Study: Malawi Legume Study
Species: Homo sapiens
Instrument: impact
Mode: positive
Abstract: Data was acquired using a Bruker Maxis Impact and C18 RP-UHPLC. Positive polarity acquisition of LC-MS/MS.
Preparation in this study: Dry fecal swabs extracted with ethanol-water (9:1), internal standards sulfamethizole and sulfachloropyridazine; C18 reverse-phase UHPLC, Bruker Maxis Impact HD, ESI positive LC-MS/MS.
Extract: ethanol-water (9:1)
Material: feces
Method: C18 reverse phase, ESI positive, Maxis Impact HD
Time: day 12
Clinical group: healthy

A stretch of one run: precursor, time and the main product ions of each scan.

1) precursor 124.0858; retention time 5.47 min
84.9605 | 4; 97.0760 | 4; 102.9677 | 3; 117.9603 | 2; 120.9820 | 4; 124.0889 | 100

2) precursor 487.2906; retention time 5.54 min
117.0902 | 4; 162.1135 | 14; 163.1340 | 5; 169.1309 | 4; 221.0792 | 4; 233.0706 | 5; 239.1194 | 4; 353.1384 | 7; 370.8662 | 4; 437.1800 | 5; 479.7851 | 4; 484.2801 | 6; 485.3258 | 9; 487.2910 | 100

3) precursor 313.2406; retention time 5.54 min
105.0333 | 7; 106.0402 | 9; 149.0613 | 66; 150.0643 | 6; 168.0410 | 7; 211.1367 | 9; 213.1273 | 12; 241.1961 | 8; 254.9992 | 8; 280.1175 | 8; 293.2137 | 18; 293.2617 | 8; 301.7110 | 11; 313.2394 | 100

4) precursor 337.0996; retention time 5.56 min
125.0247 | 77; 133.0870 | 73; 162.1154 | 63; 179.0204 | 100; 180.1041 | 57; 195.1262 | 73; 205.0908 | 90; 216.1190 | 70; 264.1725 | 60; 284.0852 | 83; 296.1598 | 93; 308.9075 | 70; 333.9580 | 63; 335.1543 | 77

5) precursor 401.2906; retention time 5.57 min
192.0867 | 9; 193.1242 | 6; 197.0089 | 7; 205.9686 | 6; 259.1189 | 6; 263.9820 | 7; 264.0190 | 8; 275.1484 | 6; 294.1681 | 7; 310.1880 | 8; 341.0702 | 7; 399.2555 | 9; 399.3083 | 12; 401.2883 | 100

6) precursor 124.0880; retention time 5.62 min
83.0600 | 3; 84.0445 | 3; 124.0870 | 100

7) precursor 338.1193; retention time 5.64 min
75.0446 | 97; 99.0456 | 90; 103.0698 | 90; 134.0206 | 87; 145.1039 | 68; 161.0603 | 100; 194.9845 | 71; 223.0966 | 97; 244.9074 | 61; 253.9447 | 77; 295.1146 | 81; 295.9160 | 68; 297.0180 | 74; 336.2001 | 68

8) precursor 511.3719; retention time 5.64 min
142.0278 | 100; 143.0251 | 11; 147.1155 | 9; 161.1272 | 11; 196.9929 | 8; 233.2374 | 10; 237.2271 | 16; 252.0122 | 10; 369.3541 | 47; 472.2868 | 10; 477.5808 | 9; 486.9310 | 10; 500.6667 | 10; 511.3745 | 10

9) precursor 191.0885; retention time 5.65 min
80.0237 | 7; 101.0593 | 5; 118.9749 | 5; 130.0277 | 14; 150.9568 | 5; 165.0020 | 5; 165.0654 | 11; 168.9551 | 4; 173.0816 | 6; 174.1419 | 6; 186.9725 | 5; 189.0542 | 10; 189.0720 | 19; 191.0879 | 100

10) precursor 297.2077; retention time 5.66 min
95.0768 | 2; 109.1008 | 3; 168.1442 | 2; 171.1706 | 2; 178.7848 | 2; 181.1299 | 2; 187.1115 | 2; 216.9687 | 2; 238.1505 | 2; 252.2760 | 3; 256.1503 | 2; 275.1456 | 2; 282.2802 | 17; 297.2066 | 100

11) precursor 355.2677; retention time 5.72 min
121.1035 | 7; 138.1001 | 7; 145.1062 | 9; 159.0085 | 7; 159.1175 | 7; 161.1381 | 8; 181.1218 | 10; 187.1472 | 17; 231.0223 | 7; 241.1622 | 7; 261.1838 | 9; 322.0413 | 8; 353.1663 | 10; 355.2702 | 100

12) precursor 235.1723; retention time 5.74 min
95.0863 | 7; 125.0306 | 8; 148.0145 | 9; 157.0251 | 5; 165.0140 | 10; 176.9354 | 6; 179.0892 | 15; 179.1110 | 28; 188.0826 | 7; 194.9856 | 9; 195.0325 | 6; 210.0394 | 7; 217.0860 | 9; 235.1742 | 100

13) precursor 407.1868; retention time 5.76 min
88.8677 | 12; 109.0995 | 14; 117.0935 | 8; 189.9687 | 8; 290.1001 | 8; 293.2985 | 8; 322.1086 | 7; 330.1600 | 8; 335.1141 | 8; 353.4144 | 7; 369.9901 | 8; 376.1015 | 9; 405.3468 | 8; 407.1884 | 100

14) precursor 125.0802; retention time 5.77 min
84.0471 | 28; 84.9587 | 100; 88.9409 | 32; 107.0620 | 43

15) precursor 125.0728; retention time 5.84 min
83.0614 | 85; 84.0523 | 41; 84.9614 | 100

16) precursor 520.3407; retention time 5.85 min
86.0941 | 9; 89.0554 | 8; 107.0871 | 8; 124.9999 | 15; 184.0759 | 35; 204.0905 | 9; 209.1446 | 12; 227.1275 | 9; 235.2086 | 10; 265.1825 | 12; 356.8746 | 8; 461.0175 | 9; 502.3234 | 9; 520.3469 | 100

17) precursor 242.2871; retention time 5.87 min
85.0977 | 6; 177.0110 | 12; 182.1649 | 8; 195.9651 | 8; 242.2862 | 100

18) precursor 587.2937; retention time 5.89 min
180.1061 | 18; 181.1101 | 6; 225.1082 | 10; 227.1187 | 7; 229.1102 | 6; 297.1279 | 6; 299.1421 | 100; 300.1459 | 14; 301.1578 | 35; 343.1736 | 10; 463.1887 | 6; 464.2263 | 10; 465.2274 | 9; 587.2939 | 19

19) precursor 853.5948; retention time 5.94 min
168.9400 | 3; 184.0484 | 3; 318.9589 | 4; 350.2603 | 3; 481.2201 | 3; 482.2625 | 3; 536.2534 | 3; 670.2436 | 3; 774.9236 | 3; 795.5443 | 3; 849.6483 | 4; 850.6199 | 5; 850.6662 | 3; 853.5915 | 100

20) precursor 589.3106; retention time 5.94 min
179.0963 | 11; 180.1070 | 23; 199.0912 | 8; 257.1705 | 10; 299.1439 | 100; 300.1457 | 24; 301.1570 | 68; 302.1597 | 20; 303.1689 | 11; 343.1689 | 11; 344.1689 | 12; 464.2209 | 32; 587.2502 | 9; 587.2820 | 12

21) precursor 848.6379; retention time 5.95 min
76.0496 | 12; 117.0898 | 43; 187.0568 | 12; 233.1790 | 12; 291.2200 | 15; 310.8507 | 15; 386.8251 | 15; 411.1152 | 14; 421.2237 | 18; 426.3975 | 12; 449.4176 | 15; 465.3386 | 14; 730.0231 | 12; 848.6458 | 100

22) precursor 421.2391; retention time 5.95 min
95.0867 | 8; 146.9796 | 11; 152.9919 | 9; 203.0567 | 10; 279.0259 | 10; 299.9534 | 9; 321.1487 | 28; 368.0667 | 9; 368.1034 | 9; 373.0809 | 12; 399.1136 | 9; 412.9095 | 9; 419.2062 | 13; 421.2383 | 100

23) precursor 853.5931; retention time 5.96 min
138.0570 | 6; 283.0339 | 9; 286.0726 | 6; 296.9658 | 6; 333.1882 | 7; 353.3133 | 5; 487.0096 | 9; 490.1894 | 6; 684.5215 | 7; 816.8906 | 5; 849.6536 | 14; 850.6414 | 7; 851.5726 | 5; 853.5988 | 100

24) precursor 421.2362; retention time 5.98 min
84.0480 | 7; 95.0829 | 6; 99.9871 | 6; 133.0868 | 7; 146.9806 | 9; 242.9916 | 6; 293.1337 | 5; 321.1481 | 10; 334.8314 | 8; 339.2401 | 10; 355.2242 | 12; 419.0788 | 9; 419.1869 | 100; 421.2403 | 69

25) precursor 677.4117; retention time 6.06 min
104.0494 | 8; 109.0638 | 8; 140.1031 | 9; 163.0428 | 8; 175.1355 | 7; 181.1199 | 7; 337.1093 | 9; 358.8676 | 8; 365.1481 | 14; 382.9427 | 8; 401.2120 | 7; 524.0397 | 8; 532.3312 | 8; 677.4207 | 100

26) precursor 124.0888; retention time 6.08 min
84.0570 | 4; 84.9604 | 4; 96.0533 | 4; 99.9427 | 6; 115.9643 | 2; 124.0875 | 100

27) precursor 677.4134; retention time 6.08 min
87.0450 | 11; 164.8887 | 8; 185.0793 | 8; 223.0263 | 8; 227.8661 | 12; 263.2358 | 10; 265.9647 | 11; 279.9215 | 9; 311.1979 | 10; 396.3000 | 9; 536.1432 | 11; 538.5268 | 10; 631.4183 | 17; 677.4078 | 100

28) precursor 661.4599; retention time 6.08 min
134.0977 | 8; 201.1526 | 9; 206.0398 | 10; 297.1246 | 7; 299.1382 | 8; 362.1625 | 6; 393.8743 | 7; 397.1800 | 11; 451.2041 | 6; 528.8716 | 7; 542.3125 | 9; 627.0375 | 10; 641.0052 | 6; 661.4544 | 100

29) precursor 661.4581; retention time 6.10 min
179.0192 | 9; 193.0337 | 8; 282.9934 | 10; 300.1377 | 12; 329.1740 | 10; 337.1109 | 8; 375.0160 | 10; 420.9329 | 10; 432.0411 | 8; 450.8721 | 7; 533.0925 | 9; 544.0914 | 10; 658.2998 | 8; 661.4583 | 100

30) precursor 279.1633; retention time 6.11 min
108.0952 | 8; 120.0876 | 6; 138.1109 | 6; 149.0241 | 100; 149.0965 | 9; 150.0247 | 18; 163.1503 | 7; 167.0293 | 6; 168.0420 | 8; 173.1362 | 8; 197.0128 | 9; 205.0844 | 7; 226.9384 | 7; 275.1514 | 13

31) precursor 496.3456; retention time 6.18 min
86.0981 | 1; 104.1075 | 20; 125.0014 | 8; 184.0762 | 42; 185.0750 | 4; 313.2727 | 3; 478.3344 | 4; 479.3390 | 2; 496.3452 | 100

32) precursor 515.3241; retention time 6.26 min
99.0439 | 5; 139.0775 | 6; 182.0972 | 6; 190.0658 | 7; 220.0289 | 7; 251.0536 | 7; 264.9666 | 5; 353.1629 | 6; 417.2609 | 5; 435.0251 | 6; 453.1949 | 6; 459.2532 | 44; 467.2135 | 5; 515.3267 | 100

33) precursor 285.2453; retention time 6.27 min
83.0876 | 10; 91.0573 | 7; 98.1007 | 7; 139.0037 | 6; 140.0625 | 7; 202.0826 | 7; 229.2261 | 6; 247.2408 | 18; 252.1487 | 12; 256.1372 | 9; 266.1609 | 13; 267.1952 | 7; 275.1492 | 11; 285.2467 | 100

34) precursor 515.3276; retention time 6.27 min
104.1057 | 5; 107.0846 | 5; 172.9904 | 5; 173.0193 | 6; 184.0692 | 5; 210.0919 | 5; 248.2341 | 5; 303.1777 | 7; 371.3654 | 6; 388.7363 | 5; 459.2501 | 28; 512.3392 | 5; 513.2665 | 9; 515.3237 | 100

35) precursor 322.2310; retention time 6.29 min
85.1033 | 12; 112.0311 | 48; 121.0341 | 10; 131.0006 | 19; 149.0121 | 24; 217.1302 | 94; 223.0515 | 38; 285.1764 | 27; 285.2447 | 17; 286.1874 | 14; 286.2493 | 14; 303.1909 | 42; 304.1987 | 10; 322.2297 | 100

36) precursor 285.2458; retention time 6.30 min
76.0372 | 8; 83.0863 | 13; 85.0229 | 8; 85.0974 | 7; 93.0725 | 11; 95.0827 | 11; 96.0917 | 8; 109.1071 | 9; 111.1138 | 10; 156.0845 | 10; 166.1042 | 9; 178.1658 | 8; 230.2191 | 8; 285.2463 | 100

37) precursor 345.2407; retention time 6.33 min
131.0567 | 8; 135.1183 | 6; 142.0844 | 5; 181.1260 | 8; 209.1307 | 6; 215.0384 | 6; 234.9626 | 5; 259.2093 | 5; 288.9485 | 10; 325.1980 | 10; 327.2674 | 5; 328.2765 | 9; 343.2108 | 7; 345.2447 | 100

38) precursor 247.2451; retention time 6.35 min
79.0540 | 6; 81.0751 | 6; 83.0869 | 13; 93.0674 | 14; 95.0884 | 8; 105.0703 | 6; 107.0850 | 12; 121.1017 | 19; 124.0868 | 14; 125.0925 | 12; 135.1173 | 7; 149.1272 | 11; 225.0681 | 8; 247.2445 | 100

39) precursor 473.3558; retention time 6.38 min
167.0269 | 3; 217.1314 | 10; 223.0554 | 4; 285.1771 | 6; 303.1895 | 13; 322.2316 | 100; 322.7328 | 31; 323.2366 | 7; 331.2376 | 7; 342.7477 | 5; 359.2186 | 4; 377.2204 | 5; 473.3499 | 32

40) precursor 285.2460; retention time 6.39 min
85.1028 | 8; 107.0850 | 11; 123.1194 | 14; 135.1194 | 22; 143.1010 | 9; 144.1134 | 12; 227.1928 | 10; 229.2183 | 13; 247.1414 | 9; 247.2392 | 9; 248.2537 | 14; 265.2658 | 18; 266.2525 | 12; 285.2491 | 100

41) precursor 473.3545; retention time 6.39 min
168.0434 | 8; 169.0364 | 6; 181.0912 | 5; 217.1317 | 9; 223.0540 | 10; 303.1858 | 7; 322.2307 | 97; 322.7292 | 28; 324.2276 | 8; 331.2397 | 10; 359.2023 | 7; 377.2237 | 14; 415.2331 | 6; 473.3518 | 100

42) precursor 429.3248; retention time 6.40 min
121.1023 | 5; 186.1004 | 5; 266.2799 | 9; 290.1515 | 6; 303.1844 | 32; 319.1827 | 5; 377.2366 | 5; 387.2174 | 8; 388.3022 | 5; 402.1759 | 6; 405.2110 | 9; 426.3687 | 9; 427.3289 | 6; 429.3221 | 100

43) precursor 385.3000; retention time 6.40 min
129.0475 | 8; 131.0079 | 7; 176.1224 | 6; 243.9403 | 7; 285.1790 | 6; 303.1908 | 22; 321.1972 | 11; 322.1129 | 5; 325.2373 | 7; 339.2247 | 6; 339.2669 | 7; 346.2418 | 7; 367.2721 | 5; 385.2945 | 100

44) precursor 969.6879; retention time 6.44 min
117.0952 | 15; 168.0344 | 8; 169.1138 | 7; 395.9868 | 11; 402.8582 | 7; 429.0906 | 7; 429.2189 | 8; 431.0083 | 8; 457.1845 | 6; 515.2005 | 7; 649.8537 | 7; 656.2942 | 9; 934.1501 | 12; 969.6853 | 100

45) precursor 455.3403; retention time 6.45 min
128.9537 | 11; 129.0566 | 6; 148.0111 | 7; 169.0065 | 9; 248.1608 | 8; 257.1767 | 7; 264.9252 | 6; 313.2795 | 13; 355.7858 | 6; 392.9594 | 6; 402.2748 | 7; 415.1069 | 6; 436.3712 | 9; 455.3384 | 100

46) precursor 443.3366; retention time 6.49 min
85.0836 | 7; 113.0481 | 10; 116.0699 | 8; 124.1152 | 7; 182.0900 | 12; 184.0893 | 9; 191.1510 | 14; 206.1612 | 7; 300.0039 | 8; 363.3404 | 8; 373.1699 | 6; 380.9109 | 8; 441.3602 | 7; 443.3391 | 100

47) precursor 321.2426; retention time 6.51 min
80.9767 | 7; 89.0594 | 7; 208.9901 | 6; 221.9768 | 7; 229.1353 | 8; 255.1693 | 8; 258.8814 | 9; 268.1261 | 7; 285.2486 | 6; 295.1162 | 12; 317.0937 | 7; 319.1685 | 10; 319.2273 | 16; 321.2461 | 100

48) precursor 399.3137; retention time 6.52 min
85.0290 | 13; 107.0514 | 9; 110.0738 | 6; 155.1083 | 5; 187.1055 | 7; 203.9655 | 7; 245.1251 | 8; 296.1875 | 5; 298.2513 | 5; 347.9908 | 13; 363.3032 | 5; 375.2098 | 5; 379.3152 | 6; 399.3134 | 100

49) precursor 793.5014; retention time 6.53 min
104.1100 | 5; 245.1460 | 5; 264.2709 | 5; 327.1818 | 5; 367.1248 | 5; 450.7667 | 5; 459.2636 | 5; 631.3604 | 5; 719.8501 | 7; 747.4944 | 8; 749.5278 | 5; 790.6157 | 7; 791.5812 | 5; 793.4999 | 100

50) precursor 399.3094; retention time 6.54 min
85.0313 | 10; 114.0692 | 8; 123.0852 | 6; 136.0013 | 7; 149.0631 | 9; 191.1032 | 6; 211.2080 | 8; 290.1085 | 7; 323.7377 | 6; 332.2240 | 8; 341.2704 | 7; 355.1943 | 11; 363.3412 | 7; 399.3128 | 100

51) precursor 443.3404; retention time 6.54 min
90.9771 | 9; 121.0409 | 8; 176.9876 | 8; 181.0916 | 12; 184.0643 | 7; 204.9431 | 9; 295.2257 | 7; 299.2545 | 7; 301.1167 | 10; 313.2571 | 9; 360.2148 | 8; 362.9638 | 11; 441.2219 | 7; 443.3383 | 100

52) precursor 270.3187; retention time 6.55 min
119.0614 | 5; 120.0600 | 10; 149.0713 | 6; 152.0185 | 8; 160.9555 | 10; 163.0676 | 5; 163.1174 | 7; 230.1491 | 15; 231.1291 | 5; 241.0159 | 7; 244.1089 | 9; 254.2427 | 5; 256.2166 | 6; 270.3204 | 100

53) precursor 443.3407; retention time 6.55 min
111.1196 | 7; 129.0636 | 6; 130.0682 | 7; 217.0557 | 5; 237.0874 | 6; 245.9432 | 5; 263.9603 | 5; 271.0392 | 6; 321.2153 | 5; 331.2106 | 5; 361.1812 | 5; 382.8500 | 6; 426.3127 | 5; 443.3452 | 100

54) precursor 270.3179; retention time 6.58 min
81.0649 | 5; 85.1014 | 5; 89.0582 | 5; 151.0173 | 4; 157.0101 | 3; 163.0390 | 4; 189.1091 | 4; 200.9605 | 3; 207.2072 | 4; 210.9181 | 5; 215.9029 | 6; 247.1156 | 4; 254.1405 | 4; 270.3198 | 100

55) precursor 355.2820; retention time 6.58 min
80.9463 | 4; 95.0195 | 7; 100.1137 | 6; 117.0727 | 7; 159.0061 | 5; 165.0124 | 3; 181.1418 | 6; 283.0873 | 4; 288.1308 | 6; 313.1831 | 4; 323.0721 | 4; 353.1576 | 5; 353.2613 | 4; 355.2857 | 100

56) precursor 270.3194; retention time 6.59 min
85.1025 | 4; 86.0964 | 4; 95.0885 | 5; 133.1002 | 5; 161.0984 | 4; 181.0955 | 4; 191.1749 | 5; 215.0598 | 4; 224.8805 | 3; 225.0761 | 4; 230.1036 | 4; 238.1187 | 4; 256.0985 | 4; 270.3190 | 100

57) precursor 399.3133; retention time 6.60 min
85.0311 | 6; 138.1102 | 3; 155.1819 | 3; 260.2354 | 3; 313.1040 | 3; 328.3752 | 3; 339.2207 | 3; 341.2783 | 8; 345.1945 | 3; 358.2235 | 3; 370.7419 | 4; 385.2664 | 3; 396.9782 | 4; 399.3142 | 100

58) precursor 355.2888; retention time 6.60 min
80.9472 | 30; 97.1010 | 32; 115.1132 | 42; 124.0901 | 41; 157.0847 | 29; 176.0894 | 46; 200.1565 | 39; 277.2385 | 27; 287.1215 | 36; 313.3041 | 100; 332.3022 | 27; 335.2174 | 59; 337.2397 | 36; 346.9893 | 36

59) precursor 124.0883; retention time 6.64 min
84.9571 | 2; 124.0880 | 100

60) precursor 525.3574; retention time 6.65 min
106.0482 | 14; 117.0012 | 12; 117.0940 | 19; 185.0863 | 11; 273.0213 | 11; 339.2981 | 11; 341.3102 | 48; 361.7701 | 12; 377.2679 | 16; 382.6631 | 11; 421.2716 | 14; 509.4046 | 14; 523.3605 | 14; 525.3577 | 100

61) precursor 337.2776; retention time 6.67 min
88.0804 | 5; 95.0869 | 8; 105.0748 | 7; 107.0862 | 6; 108.0895 | 5; 113.0587 | 5; 119.0864 | 9; 126.0248 | 6; 127.9960 | 5; 142.8656 | 5; 245.2169 | 5; 263.2444 | 12; 335.1847 | 6; 337.2767 | 100

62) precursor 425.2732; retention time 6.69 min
85.0300 | 19; 151.0082 | 9; 167.0278 | 11; 203.0626 | 8; 206.1179 | 8; 232.0418 | 11; 242.1192 | 7; 248.1456 | 18; 259.0829 | 9; 337.9993 | 10; 374.7581 | 17; 380.7704 | 8; 386.2399 | 10; 425.2727 | 100

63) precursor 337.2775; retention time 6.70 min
81.0700 | 29; 85.0998 | 15; 93.0718 | 13; 99.0874 | 13; 123.1165 | 18; 134.1074 | 17; 177.0892 | 18; 197.9907 | 19; 266.0781 | 18; 293.2127 | 15; 298.2654 | 13; 309.7274 | 17; 316.7537 | 13; 337.2753 | 100

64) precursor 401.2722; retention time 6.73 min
85.0295 | 14; 101.0576 | 4; 204.1453 | 4; 223.0925 | 5; 241.1942 | 5; 314.2919 | 4; 332.2857 | 4; 340.1408 | 4; 359.7422 | 4; 399.1811 | 4; 399.2593 | 4; 399.3156 | 100; 399.3849 | 4; 401.2684 | 79

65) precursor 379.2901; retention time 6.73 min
91.0452 | 5; 105.0759 | 6; 119.0871 | 13; 123.1159 | 5; 131.0890 | 5; 133.1050 | 5; 151.1516 | 5; 195.1316 | 7; 203.1822 | 5; 269.2364 | 18; 287.2527 | 9; 361.2833 | 8; 371.2749 | 6; 377.2692 | 100

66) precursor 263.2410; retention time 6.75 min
79.0534 | 9; 81.0682 | 7; 95.0855 | 12; 109.1009 | 9; 119.0939 | 12; 121.1031 | 12; 137.1345 | 14; 147.1261 | 8; 151.1596 | 10; 162.1130 | 9; 165.1617 | 9; 175.1502 | 8; 245.2339 | 16; 263.2393 | 100

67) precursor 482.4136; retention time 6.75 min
89.0602 | 27; 106.0537 | 11; 133.0871 | 43; 155.0032 | 12; 266.1339 | 11; 283.1825 | 100; 284.1758 | 16; 313.2910 | 13; 337.1125 | 12; 337.2067 | 13; 393.7572 | 11; 465.3902 | 31; 480.3555 | 22; 480.3916 | 14

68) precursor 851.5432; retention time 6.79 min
346.1420 | 9; 347.9808 | 9; 377.2720 | 25; 378.2764 | 9; 433.2096 | 8; 466.8091 | 12; 495.2166 | 9; 497.2393 | 9; 501.4746 | 9; 668.2774 | 10; 807.5308 | 9; 847.5862 | 11; 848.5995 | 15; 851.5358 | 100

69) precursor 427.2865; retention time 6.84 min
85.0283 | 6; 125.1344 | 4; 162.1095 | 3; 165.0832 | 4; 187.0220 | 4; 237.0453 | 6; 237.1610 | 6; 255.1630 | 3; 318.0963 | 4; 337.1638 | 4; 385.1527 | 4; 422.8596 | 4; 425.2703 | 3; 427.2863 | 100

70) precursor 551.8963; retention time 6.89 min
117.0945 | 100; 148.9423 | 35; 175.1381 | 89; 186.1289 | 41; 193.1462 | 39; 195.0040 | 36; 215.1479 | 40; 306.9098 | 32; 332.1905 | 44; 335.1417 | 35; 433.2191 | 41; 446.1509 | 34; 549.2789 | 48; 549.5231 | 32

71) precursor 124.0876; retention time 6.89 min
83.0620 | 7; 124.0887 | 100

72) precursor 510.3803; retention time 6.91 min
104.1130 | 5; 121.1029 | 5; 133.1019 | 5; 137.1313 | 7; 142.0288 | 100; 147.1186 | 11; 155.0114 | 5; 161.1301 | 10; 173.1331 | 4; 203.1812 | 4; 215.1830 | 5; 369.3569 | 30; 370.3602 | 16; 510.3809 | 4

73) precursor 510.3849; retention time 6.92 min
125.0013 | 8; 135.1208 | 7; 142.0283 | 100; 147.0972 | 5; 147.1203 | 16; 148.1257 | 7; 149.1355 | 8; 175.1514 | 7; 205.2005 | 5; 232.1030 | 5; 369.3532 | 30; 370.3583 | 13; 371.3638 | 14; 508.3891 | 7

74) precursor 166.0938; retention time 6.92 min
82.0729 | 5; 107.0587 | 6; 124.0894 | 100; 125.0714 | 20; 125.9839 | 8; 141.0567 | 5; 148.0952 | 6; 149.0812 | 6; 151.0157 | 6

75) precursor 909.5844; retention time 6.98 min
167.1076 | 6; 204.1806 | 7; 299.2093 | 7; 365.3241 | 6; 422.9355 | 6; 634.8516 | 6; 744.3636 | 6; 863.5845 | 11; 865.5740 | 7; 905.6562 | 13; 906.6581 | 13; 907.2954 | 6; 907.6467 | 10; 909.5835 | 100

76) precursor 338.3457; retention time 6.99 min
85.1003 | 12; 120.0659 | 13; 125.1336 | 19; 130.0894 | 15; 165.0957 | 12; 170.1471 | 15; 196.1349 | 17; 247.2224 | 13; 272.6952 | 14; 288.0073 | 14; 303.3058 | 18; 321.3211 | 14; 328.0403 | 21; 338.3460 | 100

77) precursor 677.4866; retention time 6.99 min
89.0613 | 9; 96.0278 | 9; 101.0742 | 6; 124.0813 | 8; 133.0891 | 7; 180.9716 | 6; 184.0758 | 17; 215.1081 | 7; 274.1654 | 7; 299.3582 | 8; 333.2188 | 7; 337.1028 | 32; 597.2208 | 9; 677.4869 | 100

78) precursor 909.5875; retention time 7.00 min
205.0867 | 8; 258.2259 | 9; 264.2617 | 12; 299.2068 | 14; 302.2196 | 10; 338.9792 | 11; 554.3386 | 12; 633.3821 | 8; 863.5724 | 16; 864.5662 | 9; 906.4265 | 9; 906.6448 | 16; 906.7130 | 10; 909.5875 | 100

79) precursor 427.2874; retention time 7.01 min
85.0959 | 66; 89.0609 | 55; 90.9772 | 53; 97.0652 | 61; 143.0810 | 55; 181.0498 | 58; 181.0816 | 84; 217.0842 | 71; 221.1138 | 63; 258.0121 | 58; 288.9328 | 100; 367.1960 | 84; 371.2103 | 84; 405.2489 | 66

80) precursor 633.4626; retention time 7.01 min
130.0942 | 9; 140.0742 | 9; 164.9323 | 9; 169.1116 | 9; 207.9669 | 11; 262.8846 | 10; 311.8623 | 9; 353.2711 | 8; 373.2163 | 9; 418.3043 | 9; 630.3010 | 9; 631.3177 | 11; 631.4122 | 12; 633.4578 | 100

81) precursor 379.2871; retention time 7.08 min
82.0724 | 7; 148.0071 | 5; 215.1328 | 7; 216.9716 | 5; 245.1331 | 7; 280.2813 | 4; 296.2353 | 8; 301.1535 | 7; 317.1114 | 6; 320.1543 | 6; 332.2953 | 13; 354.9642 | 5; 377.2563 | 9; 379.2890 | 100

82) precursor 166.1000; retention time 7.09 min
83.0689 | 5; 84.0439 | 5; 84.9575 | 4; 107.0619 | 8; 108.0671 | 7; 124.0870 | 58; 125.0770 | 11; 125.9882 | 5; 149.0810 | 4; 149.0947 | 5; 150.0929 | 4; 151.0126 | 4; 163.0206 | 9; 166.0988 | 100

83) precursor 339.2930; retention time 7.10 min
97.1049 | 3; 107.0868 | 4; 109.0999 | 5; 114.1391 | 5; 115.0760 | 4; 119.9853 | 4; 135.1191 | 8; 169.0322 | 5; 207.1363 | 3; 209.1516 | 4; 213.1951 | 4; 295.1758 | 4; 337.1093 | 100; 339.2948 | 97

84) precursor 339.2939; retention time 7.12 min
109.0946 | 4; 123.0804 | 4; 149.0726 | 4; 151.1524 | 4; 157.1780 | 6; 177.1647 | 5; 179.0495 | 3; 337.1086 | 100

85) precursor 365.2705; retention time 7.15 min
127.1141 | 8; 133.0892 | 11; 151.0992 | 12; 193.1287 | 9; 197.1711 | 8; 277.1479 | 9; 305.2808 | 9; 337.2078 | 8; 343.1937 | 9; 356.2319 | 10; 363.1836 | 12; 363.3481 | 8; 363.3841 | 12; 365.2730 | 100

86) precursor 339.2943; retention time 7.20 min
83.0463 | 4; 149.1299 | 4; 171.0102 | 3; 214.1049 | 3; 235.1437 | 4; 269.1425 | 3; 295.1982 | 3; 321.1359 | 3; 332.1665 | 4; 336.7867 | 3; 337.1075 | 100; 337.1654 | 5; 337.2020 | 4; 339.2954 | 38

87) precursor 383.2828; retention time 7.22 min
135.0730 | 7; 167.0698 | 8; 168.1489 | 7; 169.1258 | 7; 187.1445 | 6; 282.2787 | 7; 285.1248 | 6; 290.3011 | 6; 325.2087 | 7; 338.3391 | 7; 381.1285 | 11; 381.1696 | 9; 381.3045 | 20; 383.2836 | 100

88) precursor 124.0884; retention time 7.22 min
83.0606 | 1; 84.0553 | 1; 116.9697 | 1; 124.0887 | 100

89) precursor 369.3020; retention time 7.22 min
81.0702 | 6; 85.0215 | 8; 104.0135 | 8; 153.0625 | 9; 173.1345 | 6; 181.0857 | 6; 220.9530 | 8; 227.1307 | 8; 234.0084 | 11; 306.9458 | 11; 324.3330 | 11; 367.0224 | 7; 367.1733 | 8; 369.3047 | 100

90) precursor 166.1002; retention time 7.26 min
123.0669 | 4; 123.0878 | 5; 124.0884 | 100; 125.0881 | 12; 164.0958 | 4; 166.1016 | 77

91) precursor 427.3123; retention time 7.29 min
80.9472 | 7; 95.0818 | 13; 99.0489 | 12; 123.0414 | 10; 158.9626 | 8; 243.1221 | 7; 249.7396 | 13; 354.3446 | 9; 367.1501 | 8; 383.4686 | 10; 425.2071 | 7; 425.2911 | 16; 425.3446 | 19; 427.3063 | 100
